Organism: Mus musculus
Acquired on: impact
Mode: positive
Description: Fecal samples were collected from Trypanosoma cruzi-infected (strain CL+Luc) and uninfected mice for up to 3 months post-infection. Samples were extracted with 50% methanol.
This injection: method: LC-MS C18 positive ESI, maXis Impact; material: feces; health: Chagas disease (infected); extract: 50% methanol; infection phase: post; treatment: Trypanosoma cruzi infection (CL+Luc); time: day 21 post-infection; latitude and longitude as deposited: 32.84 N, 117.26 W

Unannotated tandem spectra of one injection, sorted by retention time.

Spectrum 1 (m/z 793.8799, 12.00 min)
# VS, >50%
793.8773
# S, 15-50%
745.1779; 744.8461
# M, 4-15%
774.5280; 774.1945; 745.8466; 745.5126; 737.4986; 540.3559; 496.3294; 467.3066; 453.2961; 447.2939; 409.2698; 117.0950
# W, <4%
679.4589; 598.4008; 569.3751; 563.3824; 511.8369; 511.3329; 482.3147; 438.2885; 424.2723; 395.2517; 389.2531; 175.1363; 157.1088

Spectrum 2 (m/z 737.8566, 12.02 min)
# VS, >50%
679.4631; 621.4187; 563.3778; 525.3532; 505.3372; 496.3330; 467.3137; 447.2953; 438.2920; 409.2707; 389.2548; 380.2499; 175.1371; 117.0947
# S, 15-50%
583.3951; 554.3740; 525.8564; 496.8339; 467.8141; 438.7961; 409.7719; 351.2287; 313.2019; 233.1785; 186.1281; 157.1251; 115.0787; 99.0841

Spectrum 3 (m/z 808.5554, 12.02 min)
# VS, >50%
808.5566
# M, 4-15%
759.8574; 496.3315; 467.3090; 446.2888
# W, <4%
795.5443; 759.5235; 744.8485; 737.5074; 679.4608; 591.3955; 563.3815; 562.3689; 533.8516; 533.3496; 525.3536; 505.3347; 504.3313; 475.3055; 460.3035; 447.2955; 438.2913; 409.2723; 389.2522; 175.1358; 157.1260; 117.0946; 99.0847

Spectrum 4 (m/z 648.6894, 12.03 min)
# VS, >50%
648.6919
# S, 15-50%
645.6857; 645.4362; 645.1857
# M, 4-15%
646.9348; 646.4307; 645.9359; 644.9319; 634.1786; 533.3499; 525.3536; 511.3409; 489.3279; 482.3254; 475.3096; 438.2919; 431.2825; 424.2793; 405.2518; 117.0949
# W, <4%
646.1987; 554.3727; 533.8550; 496.8279; 447.2906; 446.2892; 409.2712; 175.1369

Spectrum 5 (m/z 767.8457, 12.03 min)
# VS, >50%
745.5176; 745.1816; 744.8483
# S, 15-50%
764.5281; 746.1825; 745.8527
# M, 4-15%
765.5258; 765.1945; 764.8647; 764.1901; 746.5184

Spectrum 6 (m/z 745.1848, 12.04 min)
# VS, >50%
745.1851
# M, 4-15%
737.5059; 679.4641; 621.4211; 563.3809; 554.3766; 525.3541; 505.3389; 496.8351; 496.3343; 467.3131; 447.2967; 438.2924; 409.2718; 389.2545; 380.2501; 117.0956
# W, <4%
738.5089; 583.8990; 583.3956; 554.8784; 525.8574; 467.8148; 438.7932; 409.7726; 351.2289; 186.1293; 175.1377

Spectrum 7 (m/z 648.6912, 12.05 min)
# VS, >50%
648.6915
# S, 15-50%
645.4385
# M, 4-15%
646.4271; 646.1951; 645.9437; 645.6906; 645.1879; 554.3801; 533.3530; 525.3606; 518.3430; 511.3368; 504.3323; 489.3154; 467.3113; 446.2962; 431.2862; 117.0957
# W, <4%
621.4242; 606.4068; 569.3867; 563.3742; 547.3684; 540.3604; 525.8573; 475.3141; 395.2570; 388.2522

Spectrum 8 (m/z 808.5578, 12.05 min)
# VS, >50%
808.5599
# M, 4-15%
533.3506; 504.3298; 475.3105; 467.3135; 446.2915; 438.2932
# W, <4%
795.5530; 759.8572; 759.5241; 753.4986; 745.1901; 744.8474; 737.5079; 679.4653; 621.4214; 591.3914; 583.4013; 563.3797; 562.3694; 525.3553; 496.3322; 447.2973; 417.2685; 388.2432; 175.1376; 117.0947; 99.0848

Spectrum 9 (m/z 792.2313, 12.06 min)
# VS, >50%
745.5212; 745.1823; 744.8549; 569.3824; 482.3191; 467.3140; 453.3004; 175.1365; 117.0952
# S, 15-50%
789.5518; 789.2086; 788.8729; 767.5187; 745.8556; 737.5031; 679.4672; 621.4220; 540.8636; 540.3583; 511.3402; 496.3354; 438.7943; 438.2939; 424.2793; 419.2639; 157.1263; 115.0806; 99.0860

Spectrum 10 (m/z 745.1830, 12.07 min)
# VS, >50%
745.1828
# M, 4-15%
737.5043; 679.4633; 621.4208; 563.3772; 554.3746; 525.3539; 505.3363; 496.8339; 496.3332; 467.8130; 467.3121; 447.2950; 438.2920; 409.2697; 389.2540; 380.2492; 117.0951
# W, <4%
738.5071; 583.8986; 583.3947; 554.8758; 525.8557; 438.7920; 409.7714; 351.2287; 186.1284; 175.1368

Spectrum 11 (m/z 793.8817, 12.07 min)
# VS, >50%
793.8820
# M, 4-15%
745.5174; 745.1842; 744.8528; 737.5049; 540.3583; 525.3517; 511.3366; 496.3335; 482.3179; 467.3136; 453.2986; 438.2903; 424.2750; 409.2703; 117.0949
# W, <4%
767.5168; 679.4612; 569.3803; 511.8357; 496.8346; 447.2956; 419.2659; 389.2524; 380.2496; 186.1284; 175.1370; 99.0853

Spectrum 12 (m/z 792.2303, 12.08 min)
# VS, >50%
789.2058; 745.5205; 745.1819; 744.8467; 569.3806; 540.3632; 511.3378; 496.3352; 482.3203; 467.3130; 453.2959; 447.2971; 438.2932; 424.2741; 395.2559; 175.1362; 157.1260; 117.0956
# S, 15-50%
767.5172; 737.5059; 709.4766; 679.4606; 651.4319; 621.4227; 540.8636; 505.3356; 409.2711; 389.2550

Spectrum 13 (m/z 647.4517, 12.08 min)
# VS, >50%
645.4363; 645.1862; 644.9366
# S, 15-50%
647.4427; 645.6871; 621.4174; 612.9240; 612.4138; 577.3797; 569.3774; 563.3800; 554.3784; 525.3547; 518.3432; 511.3398; 496.3338; 482.3174; 467.3126; 446.2924; 438.2941; 431.2838; 409.2720
# M, 4-15%
460.3024; 453.2949; 424.2758; 115.0792

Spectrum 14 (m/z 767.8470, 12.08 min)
# VS, >50%
745.5172; 745.1824; 744.8486
# S, 15-50%
764.8635; 764.5306; 764.1938; 746.1843; 745.8526
# M, 4-15%
765.5287; 765.1986; 746.5216

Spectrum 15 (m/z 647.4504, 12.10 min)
# VS, >50%
645.6859; 645.4332; 645.1873; 644.9349; 447.2914
# S, 15-50%
612.4165; 577.3782; 554.3803; 525.3498; 511.3410; 497.3350; 496.8333; 496.3367; 489.3299; 482.3173; 467.3142; 461.2917; 453.3004; 439.2898; 438.7968; 438.2888; 431.2831; 424.2747; 409.2690; 389.2565; 377.2217; 133.0899; 117.0943

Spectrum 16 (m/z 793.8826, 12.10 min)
# VS, >50%
793.8817
# M, 4-15%
745.5193; 745.1828; 744.8480; 511.3365; 482.3171; 467.3118; 453.2942; 438.2905; 424.2753; 409.2679; 175.1367; 117.0953
# W, <4%
767.5143; 737.5012; 709.4714; 621.4207; 554.3766; 540.3594; 525.3525; 496.3305; 482.8214; 453.7958; 447.2970; 395.2536; 389.2556; 380.2493; 157.1253

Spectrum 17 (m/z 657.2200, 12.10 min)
# VS, >50%
653.4083; 612.4099; 599.3887; 583.3920; 563.3745; 554.8782; 554.3784; 525.3553; 496.3335; 489.3243; 467.3112; 454.2867; 438.2934; 433.2799; 431.2811; 409.2695; 403.2534; 380.2489; 175.1369; 117.0954
# S, 15-50%
584.3925; 525.8533; 518.3444; 447.2961; 439.2845; 402.2585; 389.2521; 305.1614

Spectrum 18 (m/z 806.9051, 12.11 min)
# VS, >50%
795.5436; 737.4987; 679.4583; 621.4228; 554.3729; 533.3511; 511.3425; 505.3356; 504.3292; 475.3092; 467.3150; 447.2931; 446.2900; 438.2911; 417.2664; 175.1376; 157.1251; 117.0954
# S, 15-50%
591.3973; 563.3786; 562.3760; 533.8557; 525.3547; 496.3346; 463.2898; 409.2690; 388.2490; 233.1774

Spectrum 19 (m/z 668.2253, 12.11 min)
# VS, >50%
666.7035; 666.4622; 666.2120; 665.9583; 648.9431; 648.6904; 648.4354; 621.4120; 583.3965; 563.3679; 554.3748; 525.3572; 505.3341; 496.3330; 467.3107; 447.2909; 438.2884; 409.2654; 389.2476; 380.2459; 226.9553; 117.0953; 87.0489
# S, 15-50%
649.1921; 534.3431; 525.8582; 431.2819; 157.1265

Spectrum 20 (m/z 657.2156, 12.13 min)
# VS, >50%
583.3956; 570.3698; 554.3690; 541.3475; 525.3531; 496.8319; 496.3354; 489.3241; 483.3026; 467.3103; 447.2962; 438.7911; 438.2887; 409.2650; 117.0942
# S, 15-50%
621.4163; 599.3925; 563.3782; 554.8732; 540.3580; 525.8548; 519.3326; 490.3108; 482.3127; 467.8096; 454.2911; 431.2744; 389.2514

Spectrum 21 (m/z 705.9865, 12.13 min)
# VS, >50%
703.9705; 703.7172; 703.4712; 175.1359
# S, 15-50%
704.4691; 704.2205; 703.2274; 702.9839; 702.7325; 671.4493; 621.4214; 612.4042; 591.3881; 505.3271; 482.3148; 475.2984; 449.2737; 447.2907; 439.2847; 438.2896; 432.2723; 409.2722; 388.2403; 381.2400; 233.1759; 226.9537; 133.0904; 117.0940

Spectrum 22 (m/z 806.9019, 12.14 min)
# VS, >50%
795.5425; 737.5026; 679.4606; 621.4172; 563.3724; 562.3668; 533.3505; 525.3534; 505.3347; 504.3297; 496.3332; 475.3091; 467.3133; 447.2932; 446.2875; 438.2904; 417.2669; 389.2503; 233.1773; 215.1493; 186.1287; 175.1362; 157.1270; 117.0949; 115.0793; 99.0841
# S, 15-50%
695.4581; 591.3897

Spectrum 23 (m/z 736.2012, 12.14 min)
# VS, >50%
679.4625; 621.4182; 563.3764; 525.3538; 505.3363; 496.3324; 467.3116; 447.2935; 438.2894; 409.2678; 389.2521; 175.1354; 117.0950
# S, 15-50%
718.2323; 583.3954; 554.3715; 525.8561; 496.8305; 467.8135; 438.7919; 380.2480; 351.2285; 233.1767; 186.1274; 157.1253; 157.1090; 115.0787; 99.0839

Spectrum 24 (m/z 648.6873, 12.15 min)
# VS, >50%
648.6873
# M, 4-15%
612.4113; 554.3706; 548.3577; 525.3513; 518.3420; 496.3308; 489.3182; 482.3136; 467.3121; 460.2996; 453.2966; 438.2892; 432.2724; 431.2774; 389.2530; 380.2478; 175.1371; 117.0944
# W, <4%
645.4280; 645.1823; 621.4147; 584.3768; 519.3386; 468.3022; 467.8116; 461.2876; 447.2946

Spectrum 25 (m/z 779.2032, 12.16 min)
# VS, >50%
779.2028
# M, 4-15%
759.8535; 737.4988; 723.4846; 679.4550; 665.4449; 547.3622; 518.3475; 505.3339; 496.3282; 489.3220; 467.8148; 467.3111; 460.3020; 447.2937; 438.2894; 431.2818; 409.2680; 402.2619; 175.1362; 157.1259; 117.0948
# W, <4%
607.4006; 563.3804; 433.2787; 389.2517; 373.2394; 186.1276

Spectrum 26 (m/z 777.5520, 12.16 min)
# VS, >50%
774.8641; 774.5292; 774.1989; 489.3217; 467.3071; 438.2885; 431.2833; 175.1364; 117.0948
# S, 15-50%
775.1929; 759.8560; 759.5192; 737.4983; 679.4582; 563.3778; 518.3447; 505.3349; 496.3302; 460.3044; 447.2948; 438.7914; 433.2808; 409.2689; 402.2592; 380.2467; 233.1778; 157.1254; 99.0847

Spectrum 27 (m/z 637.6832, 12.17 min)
# VS, >50%
637.6812
# S, 15-50%
634.6794; 634.4314
# M, 4-15%
634.1740; 621.4134; 612.4067; 555.3633; 554.8757; 554.3707; 525.8508; 525.3544; 511.3362; 505.3393; 504.3259; 496.8342; 496.3365; 467.3104; 453.2981; 447.2921; 438.2941; 424.2736; 410.2589; 409.2722; 380.2449; 226.9532; 117.0950
# W, <4%
583.3814; 233.1765

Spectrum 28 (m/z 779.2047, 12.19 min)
# VS, >50%
779.2037
# M, 4-15%
759.8586; 759.5272; 737.5052; 679.4620; 547.3665; 525.3522; 518.3470; 496.3289; 489.3197; 467.3125; 460.3045; 447.2922; 438.2908; 433.2813; 431.2814; 409.2685; 402.2613; 175.1364; 117.0953
# W, <4%
776.7704; 665.4482; 554.3724; 389.2527; 186.1287; 157.1248; 115.0797; 99.0845

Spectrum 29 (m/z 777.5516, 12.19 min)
# VS, >50%
774.8682; 774.5330; 774.1976; 518.3457; 496.3350; 467.3122; 438.2910; 409.2695; 175.1368; 117.0944
# S, 15-50%
775.1994; 759.8571; 759.5255; 737.5024; 679.4630; 563.3738; 554.3746; 547.3653; 525.3490; 505.3369; 491.3206; 489.3276; 460.3045; 447.2942; 433.2778; 431.2836; 402.2630; 233.1779
